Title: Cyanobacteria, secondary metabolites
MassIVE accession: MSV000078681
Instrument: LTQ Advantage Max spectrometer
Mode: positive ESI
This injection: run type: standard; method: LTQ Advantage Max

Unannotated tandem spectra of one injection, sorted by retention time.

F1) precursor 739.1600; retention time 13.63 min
Dominant (>50%) | 720.4341
Major (15-50%) | 374.2419 421.2873 573.6096 642.2087 721.1841
Minor (4-15%) | 278.2607 344.4164 346.1094 370.4185 383.0000 384.1359 385.4286 401.0309 510.2189 572.3242 617.5631 633.2119 695.1630 701.4927 710.0717 722.5997

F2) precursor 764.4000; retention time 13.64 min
Dominant (>50%) | 378.3000 408.0996 746.0844
Major (15-50%) | 379.4092 727.9358 745.1071
Minor (4-15%) | 374.3855 392.2422 396.2628 409.1500 410.0246 412.1050 506.8116 561.8833 571.8721 573.9003 709.2927 710.0812 726.9642

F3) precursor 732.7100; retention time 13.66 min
Dominant (>50%) | 378.1196 379.2690 714.3535
Major (15-50%) | 377.3259 651.4355
Minor (4-15%) | 361.3234 381.3173 400.4512 520.4603 549.6337 616.8884 624.6422 668.3756 696.1402

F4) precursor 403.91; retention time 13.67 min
Dominant (>50%) | 242.1188 287.8213 304.2048 360.1350 387.1545
Major (15-50%) | 116.1341 136.1579 200.1090 208.1086 218.9333 240.1515 243.1580 260.0902 273.3173 275.1737 275.8371 305.1452 306.1275 307.3353 315.3307 332.9059 348.2161 358.2035 369.1829 371.4156 372.2794 373.2659 393.9079

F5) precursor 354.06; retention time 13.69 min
Dominant (>50%) | 208.1154 226.0893 241.0572 335.0872
Major (15-50%) | 116.0101 193.2224 194.1807 222.9997 240.0992 322.3392 336.1996
Minor (4-15%) | 114.1551 117.0923 125.0068 126.0873 171.1535 195.0361 210.1334 220.0881 221.1981 222.2108 238.0894 242.1277 252.1680 282.0930 289.2505 307.2849 308.3255

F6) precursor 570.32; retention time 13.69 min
Dominant (>50%) | 434.2756 445.2701 451.2333 551.2536
Major (15-50%) | 336.0598 337.0964 341.2969 344.2697 354.1118 424.2707 428.7224 455.3336 465.0300 472.4339 507.1001 522.9332 536.2038 551.8790
Minor (4-15%) | 198.1075 260.2257 283.3096 337.8685 375.1005 394.2732 396.3012 511.1590 524.8527 533.5223

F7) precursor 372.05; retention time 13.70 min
Dominant (>50%) | 116.0351 200.0983 336.0810 354.0231
Major (15-50%) | 210.2262 256.9958 275.1278 325.8963
Minor (4-15%) | 114.1025 154.0761 175.1705 193.1771 198.1103 201.2115 208.1799 221.0318 225.1330 226.0752 228.1795 229.1448 238.0782 238.9156 239.9719 244.1740 259.1404 318.0673 325.0787 338.1012

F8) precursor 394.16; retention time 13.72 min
Dominant (>50%) | 292.0910 376.1143
Minor (4-15%) | 193.1323 221.9979 274.1870 346.1098 358.3241 359.1479

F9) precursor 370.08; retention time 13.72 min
Dominant (>50%) | 352.0569
Major (15-50%) | 193.1553 200.1157 223.2145 224.1442 238.1915 240.1730 324.1701 335.7007 336.3163
Minor (4-15%) | 114.1237 148.1712 181.9964 208.2296 211.1649 222.2384 226.2282 227.1812 237.2031 256.0744 256.9594 268.2431 292.1947 316.1712 323.1555 338.2322 339.1179 340.1999

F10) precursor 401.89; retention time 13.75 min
Dominant (>50%) | 160.1271 339.9068
Major (15-50%) | 209.8489 215.9664 242.2107 279.2592 283.0933 321.3288 322.2014 330.8064 340.7483 343.7059 355.2362 366.9605 368.2827 369.2093 370.1721 371.8499 382.1924 383.1520 384.0955 400.3869
Minor (4-15%) | 162.0779 224.2717 304.1257 337.9952 346.1531 399.1041

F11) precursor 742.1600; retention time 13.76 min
Dominant (>50%) | 374.0005 386.1620 388.2465 390.0862 605.0181 629.1876
Major (15-50%) | 274.3033 320.1544 378.2775 391.3218 403.4307 413.8709 483.3010 504.8811 522.3656 580.0587 585.5504 611.2344 614.9943 640.1779 685.6593 723.4641
Minor (4-15%) | 356.3417 397.8745 644.2076 704.5292

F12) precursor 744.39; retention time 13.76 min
Dominant (>50%) | 724.8954
Major (15-50%) | 376.1375 388.3976 390.2073 391.4009 405.1118 550.0940 561.2595 629.5403 631.3705 672.2335 682.2062 705.9213 725.6957 726.3546
Minor (4-15%) | 343.7608 357.3094 378.0464 393.1789 432.1635 433.3116 522.0020 582.0456 593.9736 599.7087 664.9462 699.8341 707.2091
